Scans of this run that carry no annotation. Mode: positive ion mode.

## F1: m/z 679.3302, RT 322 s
<masses>213.1139 233.1936 243.1376 255.1341 291.1969 337.1022 363.2143 365.1891 365.2294 367.1716 439.2908 491.2278 493.2242 643.4402 660.4333 677.3686 677.7723 679.3260</masses>
<heights>0.238 0.227 0.198 0.221 0.221 0.750 0.244 0.262 0.541 0.221 0.302 0.384 0.244 0.215 0.233 0.326 0.203 1.000</heights>

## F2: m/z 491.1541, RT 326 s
<masses>105.0342 107.0865 149.0604 150.0621 160.9898 179.0022 197.0152 267.0538 285.0614 334.0959 334.9732 335.1056 367.2276 371.0742 389.0916 475.1086 476.1069 489.3149</masses>
<heights>0.053 0.046 0.150 0.052 0.106 0.114 0.066 0.064 0.048 1.000 0.046 0.068 0.046 0.063 0.073 0.157 0.118 0.051</heights>

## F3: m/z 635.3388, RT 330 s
<masses>193.1196 207.1828 209.1149 227.1260 249.1158 273.1419 319.2285 335.1747 337.1055 338.1070 447.2441 475.2336 491.2558 599.3582 617.4226 633.3740 633.4355 635.3447</masses>
<heights>0.086 0.084 0.111 0.127 0.215 0.082 0.086 0.084 0.440 0.129 0.116 0.093 0.107 0.118 0.082 0.279 0.113 1.000</heights>

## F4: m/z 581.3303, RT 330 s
<masses>99.0438 143.1077 165.1240 189.1174 227.1282 251.1659 267.1513 312.2257 333.1991 369.2281 393.2243 421.2245 439.2289 549.3383 563.3827 579.3113 579.3499 581.3295</masses>
<heights>0.119 0.122 0.115 0.112 0.196 0.125 0.147 0.122 0.138 0.173 0.202 0.247 0.147 0.112 0.128 0.247 0.292 1.000</heights>

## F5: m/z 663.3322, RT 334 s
<masses>143.1288 167.1085 227.1303 249.1111 251.1161 327.1001 351.2139 380.2441 415.2240 437.2141 475.2341 476.2310 505.3495 527.3044 625.3495 661.3911 661.4670 663.3370</masses>
<heights>0.040 0.046 0.051 0.130 0.046 0.041 0.078 0.057 0.045 0.106 0.062 0.071 0.048 0.047 0.040 0.079 0.046 1.000</heights>

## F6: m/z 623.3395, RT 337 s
<masses>125.0949 160.0730 161.0925 185.1153 189.1096 207.1021 227.1269 253.0752 397.2238 435.2324 436.2378 437.2136 467.2248 585.3464 609.3998 621.3279 621.3875 623.3398</masses>
<heights>0.094 0.079 0.071 0.068 0.088 0.071 0.075 0.081 0.075 0.085 0.085 0.115 0.088 0.081 0.107 0.086 0.197 1.000</heights>

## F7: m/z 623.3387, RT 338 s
<masses>175.1129 177.1613 209.0923 231.2246 236.2972 267.1639 274.1700 279.2417 397.2244 435.2298 437.2201 439.2284 458.3368 465.2911 466.2683 620.3757 621.3448 623.3408</masses>
<heights>0.233 0.215 0.209 0.288 0.215 0.276 0.221 0.233 0.344 0.276 0.294 0.221 0.209 0.313 0.344 0.251 0.294 1.000</heights>

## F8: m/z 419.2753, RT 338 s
<masses>85.0289 89.0248 99.0439 137.1066 145.0992 165.0909 190.1624 197.0788 198.0725 222.1846 231.0369 239.0111 243.1048 330.1697 382.2166 400.2564 403.2941 419.2743</masses>
<heights>0.277 0.226 0.208 0.176 0.182 0.189 0.189 0.176 0.214 0.214 0.195 0.208 0.201 0.176 0.182 0.201 0.201 1.000</heights>

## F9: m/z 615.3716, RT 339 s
<masses>97.1052 161.0955 175.1156 189.1110 227.1315 277.1790 279.2018 381.2789 383.1283 391.2423 409.2546 415.2357 425.2566 597.3322 598.3370 599.3660 613.3218 613.4002</masses>
<heights>0.314 0.301 0.386 0.320 1.000 0.314 0.235 0.255 0.248 0.261 0.248 0.614 0.255 0.274 0.248 0.327 0.320 0.320</heights>

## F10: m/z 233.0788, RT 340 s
<masses>87.0589 101.0276 163.0729 190.0935 206.1177 216.1494 233.0806</masses>
<heights>0.134 0.124 0.134 0.227 0.093 0.124 1.000</heights>

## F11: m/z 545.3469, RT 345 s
<masses>134.0870 149.1349 176.1021 179.1037 183.1049 245.1391 267.1386 333.1995 361.1360 411.2729 486.2990 489.3033 511.3709 525.3035 543.2783 543.3218 543.3424 545.3428</masses>
<heights>0.276 0.350 0.268 0.285 0.268 0.602 0.366 0.309 0.268 0.423 0.268 0.325 0.415 0.309 0.268 0.333 0.309 1.000</heights>

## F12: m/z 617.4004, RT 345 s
<masses>107.0929 109.1007 155.1057 187.1161 201.1274 227.1236 377.2394 393.2264 416.2385 427.2288 435.9261 478.2837 583.3796 599.3298 599.3842 601.3559 614.4348 615.3473</masses>
<heights>0.474 0.474 0.540 0.460 0.474 0.724 1.000 0.540 0.619 0.658 0.513 0.460 0.487 0.460 0.631 0.566 0.553 0.553</heights>

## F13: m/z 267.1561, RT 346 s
<masses>95.0845 111.1178 137.0992 144.0787 151.0795 175.0703 191.0637 209.1103 219.0545 223.2093 234.0885 248.1071 249.1433 249.2125 250.1376 251.1655 265.1276 267.1559</masses>
<heights>0.222 0.173 0.141 0.146 0.124 0.173 0.124 0.265 0.130 0.151 0.151 0.178 0.146 0.135 0.141 0.130 0.135 1.000</heights>

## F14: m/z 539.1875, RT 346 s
<masses>101.0594 125.1015 153.0982 187.0985 189.1142 227.1240 235.1346 267.1091 273.1149 293.2085 294.1777 324.2121 334.2084 347.1091 385.2167 501.3191 537.3063 539.1884</masses>
<heights>0.025 0.027 0.024 0.024 0.026 0.037 0.034 0.025 0.029 0.029 0.025 0.024 0.028 0.024 0.024 0.030 0.076 1.000</heights>

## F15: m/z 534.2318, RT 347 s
<masses>105.0346 106.0300 107.0856 149.0606 150.0636 193.0869 250.1438 307.1180 315.1277 325.1268 331.2333 351.1419 515.3659 531.3218 531.3738 532.3090 532.3734 534.2376</masses>
<heights>0.134 0.094 0.168 1.000 0.113 0.194 0.094 0.585 0.102 0.115 0.110 0.202 0.126 0.105 0.097 0.097 0.144 0.126</heights>

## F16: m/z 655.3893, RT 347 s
<masses>113.0638 172.1210 189.1128 213.1700 225.1552 239.1938 239.2364 293.2106 313.2743 315.2055 315.2762 317.1992 331.2812 333.2916 345.1700 652.3762 653.3935 655.3814</masses>
<heights>0.192 0.202 0.202 0.186 0.192 0.192 0.282 0.197 0.282 0.202 0.250 0.223 1.000 0.197 0.202 0.255 0.186 0.298</heights>

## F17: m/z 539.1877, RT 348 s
<masses>93.0737 127.0784 150.0630 173.0813 193.1200 195.1456 239.0105 260.2217 295.2003 327.1759 347.1151 353.2398 389.2363 418.1488 485.3198 536.3218 537.3419 539.1899</masses>
<heights>0.018 0.017 0.017 0.016 0.022 0.015 0.016 0.016 0.019 0.017 0.016 0.021 0.017 0.024 0.020 0.017 0.030 1.000</heights>

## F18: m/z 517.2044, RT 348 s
<masses>102.0529 109.0680 111.0464 137.1319 149.0591 149.1009 151.1114 183.1750 193.0883 227.1250 239.1676 307.1138 314.2605 329.2158 343.1214 415.2463 466.3172 473.2623</masses>
<heights>0.191 0.185 0.202 0.185 1.000 0.225 0.202 0.197 0.457 0.197 0.191 0.497 0.191 0.197 0.185 0.202 0.197 0.185</heights>

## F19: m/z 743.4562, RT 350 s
<masses>153.0928 171.1042 179.1082 189.1105 193.1250 227.1270 228.1330 275.2008 293.2097 397.2231 399.2413 415.2336 519.3253 537.3483 569.3381 707.4401 708.4341 741.4581</masses>
<heights>0.256 0.310 0.276 0.315 0.286 1.000 0.424 0.330 0.399 0.424 0.596 0.493 0.374 0.325 0.374 0.517 0.468 0.281</heights>

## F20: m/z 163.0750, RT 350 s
<masses>87.0460 95.0168 105.0347 117.9805 163.0776</masses>
<heights>0.051 0.265 1.000 0.197 0.675</heights>

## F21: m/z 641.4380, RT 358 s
<masses>137.1328 163.1084 211.1167 215.1412 228.1277 241.1634 327.2361 435.3247 452.2594 453.2496 467.3178 605.4220 607.3442 623.3842 623.4310 624.4316 639.4023 641.4429</masses>
<heights>0.362 0.488 0.417 0.496 0.346 0.386 0.449 0.339 0.386 0.433 0.370 0.378 0.425 0.465 1.000 0.779 0.346 0.851</heights>

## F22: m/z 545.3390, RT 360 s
<masses>125.0985 169.0998 169.1178 201.1418 207.1314 227.1272 235.1105 275.1829 319.1891 339.2557 358.2621 447.3306 471.3526 477.4092 507.3699 526.4275 543.3283 545.3436</masses>
<heights>0.425 0.458 0.308 0.300 0.283 0.375 0.392 0.317 0.342 0.283 0.300 0.317 0.425 0.308 0.300 0.308 0.675 1.000</heights>

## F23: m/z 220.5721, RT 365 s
<masses>105.0033 105.0341 133.1020 160.9908 161.0905 162.1333 163.0764 164.0713 175.1312 179.0020 196.9667 197.0086 203.1068 209.0658 210.0735 214.7522 215.0238 218.0479</masses>
<heights>0.165 1.000 0.051 0.171 0.171 0.158 0.196 0.171 0.158 0.184 0.108 0.247 0.165 0.260 0.177 0.152 0.513 0.203</heights>

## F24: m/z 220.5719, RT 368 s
<masses>105.0338 106.0350 108.0409 145.0676 160.9738 160.9965 161.9962 162.9786 163.0739 179.0051 191.0637 196.9855 197.0095 198.0195 200.0500 214.9982 215.0253 217.0255</masses>
<heights>1.000 0.256 0.180 0.203 0.173 0.368 0.226 0.195 0.444 0.218 0.165 0.165 0.188 0.203 0.188 0.180 0.391 0.263</heights>

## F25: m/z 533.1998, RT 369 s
<masses>121.0668 163.0750 223.0815 223.2213 227.1336 299.1206 301.0375 301.1097 362.1284 363.1030 363.1376 381.1084 399.1068 479.3340 483.3055 503.1329 504.1330 531.3647</masses>
<heights>0.227 0.344 0.123 0.117 0.140 0.127 0.117 0.120 1.000 0.120 0.117 0.221 0.172 0.188 0.114 0.133 0.127 0.127</heights>

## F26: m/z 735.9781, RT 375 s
<masses>89.0608 131.0686 133.0851 165.0899 175.0959 177.1111 221.1432 227.1298 238.1613 247.2049 263.1449 275.2286 291.2299 309.1945 495.2561 507.3300 673.4080 735.9792</masses>
<heights>0.518 0.249 1.000 0.279 0.393 0.936 0.229 0.239 0.249 0.806 0.229 0.229 0.512 0.284 0.234 0.209 0.219 0.333</heights>

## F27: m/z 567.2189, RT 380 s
<masses>89.0640 89.0847 177.0945 179.1118 199.1328 208.1323 219.1194 221.1256 223.1498 241.2060 336.1556 347.1095 348.1094 409.2096 439.2797 445.1822 565.3686 567.2214</masses>
<heights>0.059 0.066 0.080 0.060 0.062 0.062 0.059 0.059 0.059 0.064 0.059 0.155 0.090 0.059 0.062 0.090 0.059 1.000</heights>

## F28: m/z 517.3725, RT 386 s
<masses>126.0970 133.0837 137.1341 143.0668 149.0619 159.0843 168.1106 177.1115 181.1617 211.1482 222.1394 227.1283 253.2241 263.2371 485.3450 497.3374 508.3712 515.3630</masses>
<heights>0.550 0.700 0.600 0.567 0.517 0.617 0.767 0.533 0.567 0.533 0.533 1.000 0.583 0.600 0.617 0.850 0.650 0.833</heights>

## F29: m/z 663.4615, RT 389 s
<masses>86.0962 166.0616 184.0732 185.0716 201.0285 261.2240 291.1252 303.1533 365.1349 411.2826 417.3223 454.3420 462.2661 625.4280 645.3988 660.5128 661.4368 663.4657</masses>
<heights>0.023 0.021 1.000 0.043 0.020 0.026 0.023 0.022 0.021 0.021 0.036 0.038 0.026 0.023 0.021 0.023 0.038 0.416</heights>

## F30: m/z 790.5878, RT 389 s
<masses>89.0580 95.0514 107.0845 177.1091 193.1919 205.1606 243.0947 243.1568 322.2200 382.1570 433.2149 443.2284 444.3570 527.3911 584.3526 773.5565 788.3939 790.5888</masses>
<heights>0.185 0.139 0.176 0.287 0.139 0.148 0.171 0.194 0.199 0.204 0.144 0.199 0.139 0.139 0.167 0.157 0.185 1.000</heights>

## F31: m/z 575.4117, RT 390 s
<masses>126.0677 163.0748 165.0901 181.1159 182.0928 227.1275 230.1196 241.1475 253.1034 371.2412 386.2473 412.2527 415.2860 558.3135 560.3284 572.4588 573.3978 575.4117</masses>
<heights>0.051 0.050 0.045 0.063 0.047 0.085 0.045 0.054 0.045 0.063 0.061 0.050 0.048 0.053 0.053 0.053 0.108 1.000</heights>

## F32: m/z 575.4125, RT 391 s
<masses>125.0927 133.0889 172.0714 178.1216 184.0736 209.1217 227.1280 232.1303 253.1640 259.1400 319.1851 367.7547 371.2398 385.2499 555.3964 572.4662 573.3940 575.4130</masses>
<heights>0.052 0.035 0.035 0.033 0.034 0.034 0.039 0.034 0.039 0.039 0.035 0.034 0.053 0.039 0.041 0.044 0.074 1.000</heights>

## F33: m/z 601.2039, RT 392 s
<masses>113.1273 134.0639 167.1052 185.1342 189.1096 209.1678 228.1472 233.0805 291.1627 297.1810 377.2560 381.0919 431.2346 479.1581 547.0818 598.4709 599.3754 601.2036</masses>
<heights>0.157 0.076 0.078 0.117 0.096 0.083 0.092 0.112 0.078 0.083 0.078 0.269 0.081 0.137 0.094 0.078 0.094 1.000</heights>

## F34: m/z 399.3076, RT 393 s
<masses>123.0808 129.0896 137.1297 177.1106 205.1980 219.1402 232.1305 273.1088 277.2149 281.1914 305.2307 307.2520 327.2265 328.3045 379.2743 393.2031 397.2904 399.3079</masses>
<heights>0.051 0.058 0.053 0.054 0.049 0.061 0.043 0.061 0.058 0.064 0.041 0.044 0.039 0.043 0.041 0.058 0.156 1.000</heights>

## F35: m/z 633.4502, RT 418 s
<masses>99.0834 127.1065 155.1331 171.1038 172.0794 185.1453 227.1301 261.1221 281.1914 291.2310 321.2381 439.3635 452.3314 453.2679 465.2559 631.2454 631.4210 633.4544</masses>
<heights>0.095 0.127 0.089 0.115 0.089 0.095 0.092 0.095 0.092 0.095 0.089 0.095 0.101 0.109 0.130 0.127 0.092 1.000</heights>

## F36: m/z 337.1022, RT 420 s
<masses>123.0387 125.1351 177.0972 180.9796 181.0814 227.0190 271.1605 293.1780 307.0599 315.1492 321.2772 335.2289 335.2653 337.1039</masses>
<heights>0.209 0.056 0.198 0.096 0.090 0.119 0.215 0.136 0.136 0.107 0.113 0.045 0.113 1.000</heights>

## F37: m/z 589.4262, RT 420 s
<masses>109.1013 123.0409 151.1506 170.0737 187.1613 240.1634 261.1538 263.1662 291.1900 318.1934 333.1683 334.1967 353.2249 441.2228 582.6661 586.4868 587.3861 589.4294</masses>
<heights>0.094 0.086 0.080 0.089 0.089 0.091 0.078 0.091 0.080 0.091 0.086 0.086 0.078 0.078 0.080 0.078 0.083 1.000</heights>

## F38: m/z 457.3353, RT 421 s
<masses>109.0679 135.0480 149.1203 149.1373 153.0540 165.1621 179.1783 211.1281 225.1056 255.0688 257.1614 264.2236 276.2737 393.2184 427.2339 440.3301 455.3172 455.3553</masses>
<heights>0.700 0.517 0.550 0.600 0.483 0.483 0.567 0.567 0.533 0.533 0.733 0.500 1.000 0.550 0.500 0.700 0.533 0.600</heights>

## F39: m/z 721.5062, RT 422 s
<masses>87.0477 121.1025 169.1212 249.1591 255.1039 277.1518 277.2204 287.2006 307.1891 325.2013 351.2029 402.2500 608.8203 703.4412 712.4437 717.5426 719.4399 721.5036</masses>
<heights>0.085 0.088 0.096 0.093 0.125 0.093 0.101 0.085 0.090 0.085 0.088 0.103 0.096 0.109 0.085 0.125 0.167 1.000</heights>

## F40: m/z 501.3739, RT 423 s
<masses>98.1025 123.1227 133.0858 135.1175 153.0861 156.9790 229.1182 255.2089 257.1756 263.1985 275.1628 283.1449 286.2092 444.0845 483.3230 485.3347 498.4701 501.3737</masses>
<heights>0.206 0.188 0.170 0.182 0.206 0.224 0.151 0.176 0.182 0.164 0.151 0.158 0.170 0.194 0.158 0.182 0.170 1.000</heights>

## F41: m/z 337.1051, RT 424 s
<masses>85.8663 121.0849 167.0306 174.0993 179.1171 203.8479 204.1750 207.0792 219.0191 293.9695 332.2274 335.1676 335.2324 337.1035</masses>
<heights>0.137 0.107 0.168 0.183 0.168 0.092 0.130 0.153 0.145 0.099 0.099 0.229 0.214 1.000</heights>

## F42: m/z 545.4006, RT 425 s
<masses>97.0676 125.0951 159.1122 175.1417 183.0836 205.0897 227.1252 245.1382 284.0641 317.2211 387.3139 413.2202 415.1616 461.2741 528.3942 543.3229 543.3892 545.4012</masses>
<heights>0.070 0.070 0.091 0.118 0.089 0.084 0.120 0.144 0.075 0.082 0.077 0.072 0.099 0.072 0.077 0.079 0.120 1.000</heights>

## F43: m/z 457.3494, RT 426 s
<masses>99.0755 111.0550 125.0907 153.0912 179.1493 187.1506 221.1081 232.1367 233.0752 237.1334 244.1707 247.0389 249.1656 323.2653 409.2987 438.3250 439.3220 457.3507</masses>
<heights>0.150 0.150 0.136 0.174 0.150 0.127 0.155 0.122 0.117 0.155 0.197 0.141 0.136 0.146 0.146 0.169 0.155 1.000</heights>

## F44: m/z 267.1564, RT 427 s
<masses>109.0953 207.1743 226.2520 231.1428 231.2003 235.0437 249.2193 267.1581</masses>
<heights>0.268 0.203 0.179 0.260 0.163 0.203 0.236 1.000</heights>

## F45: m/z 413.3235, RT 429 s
<masses>121.1023 153.1302 159.1143 163.8873 165.1671 170.1073 177.0970 219.1663 233.2267 278.2233 283.7849 297.2563 313.2814 409.9628 411.3015 411.3619 411.7995 413.3240</masses>
<heights>0.104 0.120 0.100 0.088 0.096 0.127 0.116 0.092 0.088 0.092 0.104 0.092 0.104 0.096 0.271 0.207 0.092 1.000</heights>

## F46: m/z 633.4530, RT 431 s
<masses>83.0842 95.0496 110.0665 173.0997 176.1180 191.1078 215.1754 243.2161 257.0606 271.0228 271.1638 315.1987 339.2481 491.3065 627.3217 630.6030 631.4177 633.4554</masses>
<heights>0.103 0.092 0.121 0.099 0.114 0.146 0.114 0.092 0.117 0.114 0.114 0.095 0.114 0.103 0.095 0.103 0.161 1.000</heights>

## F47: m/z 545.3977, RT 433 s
<masses>86.9547 95.0475 135.1173 137.1341 151.0745 154.1225 189.1635 223.0931 230.1712 242.1579 286.0944 302.1589 338.2837 383.2673 523.1509 527.3156 543.3726 545.4044</masses>
<heights>0.111 0.138 0.142 0.129 0.129 0.124 0.124 0.116 0.111 0.116 0.124 0.151 0.129 0.124 0.116 0.133 0.227 1.000</heights>

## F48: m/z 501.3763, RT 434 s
<masses>125.0971 133.1017 185.1206 204.1805 209.1130 209.1453 225.1174 227.1318 245.1047 261.0992 265.1404 293.2800 297.2049 423.3117 432.2621 466.3544 499.3710 501.3763</masses>
<heights>0.081 0.078 0.151 0.078 0.096 0.119 0.110 0.099 0.081 0.078 0.084 0.090 0.076 0.078 0.078 0.078 0.142 1.000</heights>

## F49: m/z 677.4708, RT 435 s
<masses>265.1081 267.1590 275.1727 299.1928 307.2169 323.2255 334.1504 338.0862 365.1310 387.2390 455.2158 473.2536 639.4716 656.5135 674.5344 675.3458 675.4355 677.4783</masses>
<heights>0.107 0.104 0.101 0.095 0.092 0.090 0.098 0.090 0.156 0.095 0.095 0.116 0.110 0.090 0.090 0.110 0.095 1.000</heights>

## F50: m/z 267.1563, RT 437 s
<masses>109.1015 169.1534 173.0713 228.2312 233.8941 246.0292 249.1502 249.1880 267.1573</masses>
<heights>0.151 0.125 0.089 0.167 0.115 0.161 0.073 0.125 1.000</heights>

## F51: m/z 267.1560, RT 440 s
<masses>97.1028 115.1120 117.0882 163.1283 166.9865 189.0920 223.2059 224.2424 249.1490 265.2470 267.1555</masses>
<heights>0.301 0.188 0.114 0.125 0.108 0.102 0.148 0.142 0.114 0.119 1.000</heights>

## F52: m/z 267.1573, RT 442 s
<masses>121.0999 167.1099 179.1485 191.1072 198.0013 201.0110 231.1385 232.1448 249.1402 265.1559 265.2532 267.1545</masses>
<heights>0.244 0.207 0.207 0.126 0.148 0.126 0.200 0.178 0.274 0.170 0.133 1.000</heights>

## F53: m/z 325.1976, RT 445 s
<masses>111.0759 167.1105 193.1949 194.1622 203.1833 205.0840 261.1479 269.1346 279.8806 307.2591 307.3010 309.2206 325.1968</masses>
<heights>0.152 0.196 0.125 0.232 0.286 0.143 0.223 0.179 0.295 0.125 0.205 0.170 1.000</heights>

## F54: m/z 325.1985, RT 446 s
<masses>83.0824 95.0854 111.1157 123.1160 139.1142 161.1001 161.1355 223.1765 265.2118 279.9169 281.2812 291.2613 297.1021 305.2374 307.2133 309.1852 309.2262 325.1997</masses>
<heights>0.204 0.222 0.222 0.194 0.269 0.315 0.213 0.167 0.250 0.194 0.185 0.231 0.407 0.167 0.204 0.185 0.241 1.000</heights>

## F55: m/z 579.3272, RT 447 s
<masses>109.0700 147.0845 162.9836 165.0903 180.9900 234.9977 244.9803 262.9952 264.9990 319.0598 375.1121 432.2952 449.1938 506.2557 523.2646 561.4326 565.4128 579.3234</masses>
<heights>0.202 0.196 0.238 0.226 0.303 0.310 0.190 1.000 0.226 0.232 0.232 0.214 0.970 0.196 0.232 0.286 0.238 0.548</heights>

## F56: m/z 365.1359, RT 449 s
<masses>107.0867 109.0971 217.1457 289.3001 305.2791 308.2649 319.2954 342.2955 347.3210 363.2053 363.2850 365.1353</masses>
<heights>0.266 0.293 0.229 0.257 0.239 0.128 0.110 0.055 0.147 0.193 0.174 1.000</heights>

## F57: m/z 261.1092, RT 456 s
<masses>165.1164 219.0461 225.1479 244.9089 259.1695 261.1097</masses>
<heights>0.177 0.204 0.109 0.102 0.075 1.000</heights>

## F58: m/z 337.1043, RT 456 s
<masses>257.8791 259.3138 309.9672 320.2861 323.9353 335.1872 337.1051</masses>
<heights>0.087 0.076 0.110 0.116 0.145 0.128 1.000</heights>

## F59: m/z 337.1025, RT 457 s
<masses>152.8078 202.1739 203.1378 203.9276 208.2158 277.2148 321.3094 335.1893 335.2253 337.1026</masses>
<heights>0.114 0.165 0.120 0.133 0.222 0.114 0.190 0.171 0.133 1.000</heights>

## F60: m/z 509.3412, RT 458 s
<masses>84.9002 95.0846 117.0907 121.0609 151.1066 163.1135 177.0920 179.1092 185.1344 257.0352 307.2415 349.1497 371.2271 456.3554 493.4100 506.3619 507.3733 509.3438</masses>
<heights>0.180 0.192 0.174 0.163 0.157 0.331 0.163 0.169 0.169 0.163 0.163 0.192 0.215 0.174 0.203 0.163 0.250 1.000</heights>

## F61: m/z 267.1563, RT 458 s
<masses>95.0884 115.0739 123.1183 182.9973 207.1138 249.1479 249.1843 251.1309 267.1589</masses>
<heights>0.196 0.233 0.123 0.141 0.172 0.184 0.080 0.135 1.000</heights>

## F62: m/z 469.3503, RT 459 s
<masses>109.1012 135.1197 157.0887 165.1697 175.0961 211.0470 219.1753 221.2380 239.1520 273.1808 331.2189 345.1975 387.7327 411.2827 449.2527 454.3322 467.3367 469.3517</masses>
<heights>0.208 0.258 0.200 0.208 0.267 0.208 0.233 0.200 0.200 0.208 0.283 0.275 0.233 0.283 0.225 0.208 0.208 1.000</heights>

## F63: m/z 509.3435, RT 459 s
<masses>83.0842 89.0583 135.0850 141.0209 157.0587 177.1088 185.1153 201.1584 257.2520 283.1581 337.2700 373.0131 385.3014 493.4081 494.3992 507.3284 507.3579 509.3422</masses>
<heights>0.105 0.105 0.091 0.102 0.076 0.076 0.110 0.088 0.074 0.074 0.091 0.076 0.074 0.193 0.122 0.122 0.122 1.000</heights>

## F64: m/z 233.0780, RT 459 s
<masses>109.0346 124.0901 154.0237 233.0779</masses>
<heights>0.389 0.221 0.265 1.000</heights>

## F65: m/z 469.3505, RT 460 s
<masses>111.0793 115.1121 121.0695 129.1249 165.0954 175.1025 214.9794 269.2124 279.1941 331.0919 331.1571 411.3268 425.3387 449.3868 467.3536 467.3924 467.4268 469.3519</masses>
<heights>0.261 0.322 0.278 0.261 0.261 0.296 0.252 0.252 0.278 0.270 0.270 0.252 0.252 0.461 0.287 0.313 0.252 1.000</heights>

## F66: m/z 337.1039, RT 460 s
<masses>153.0883 167.1437 171.0332 205.2033 227.2018 303.1600 319.2774 335.1930 335.2576 337.1031</masses>
<heights>0.193 0.193 0.252 0.252 0.193 0.219 0.260 0.202 0.177 1.000</heights>

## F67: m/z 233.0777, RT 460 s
<masses>109.1011 179.1062 231.3116 233.0775</masses>
<heights>0.180 0.134 0.093 1.000</heights>

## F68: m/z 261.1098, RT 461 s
<masses>208.1408 210.8850 236.0578 244.2699 254.9034 261.1087</masses>
<heights>0.070 0.169 0.186 0.035 0.128 1.000</heights>

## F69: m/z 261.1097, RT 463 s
<masses>105.0891 137.9707 157.9739 175.0074 203.8114 217.0259 227.1665 242.0408 254.9135 261.1098</masses>
<heights>0.174 0.105 0.032 0.084 0.032 0.126 0.132 0.105 0.100 1.000</heights>

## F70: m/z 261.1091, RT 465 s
<masses>225.9135 258.3846 261.1131</masses>
<heights>0.266 0.055 1.000</heights>

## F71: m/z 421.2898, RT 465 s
<masses>109.0994 113.1297 123.1140 171.1248 180.0167 199.0011 207.0137 266.2967 273.2177 297.2606 343.1847 379.3213 391.2945 419.2498 419.2987 419.3640</masses>
<heights>0.718 0.769 0.538 0.436 0.487 0.718 1.000 0.538 0.538 0.538 0.359 0.538 0.436 0.564 0.513 0.538</heights>

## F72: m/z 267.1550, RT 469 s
<masses>111.1179 158.9841 193.1950 207.0938 207.2085 233.8999 249.8986 251.1973 252.7811 267.1564</masses>
<heights>0.155 0.074 0.115 0.135 0.176 0.155 0.115 0.095 0.115 1.000</heights>

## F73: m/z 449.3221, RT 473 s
<masses>125.0595 175.1101 198.1367 217.1520 245.1551 268.1620 286.0681 299.2656 312.9861 345.1871 356.2673 369.1354 390.2944 419.0906 427.3334 429.3407 429.3860 430.8936</masses>
<heights>0.513 0.462 1.000 0.385 0.487 0.692 0.795 0.436 0.667 0.616 0.821 0.359 0.513 0.769 0.538 0.590 0.538 0.872</heights>

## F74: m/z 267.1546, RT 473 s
<masses>99.0418 196.1096 265.0566 265.1344 267.1574</masses>
<heights>0.282 0.214 0.111 0.188 1.000</heights>

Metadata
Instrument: maXis
Study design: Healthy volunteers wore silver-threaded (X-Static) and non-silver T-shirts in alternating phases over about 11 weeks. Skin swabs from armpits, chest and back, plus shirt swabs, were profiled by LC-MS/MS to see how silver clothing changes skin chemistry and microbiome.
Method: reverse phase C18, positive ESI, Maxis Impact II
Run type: blank
Project: Lululemon clothes study
Repository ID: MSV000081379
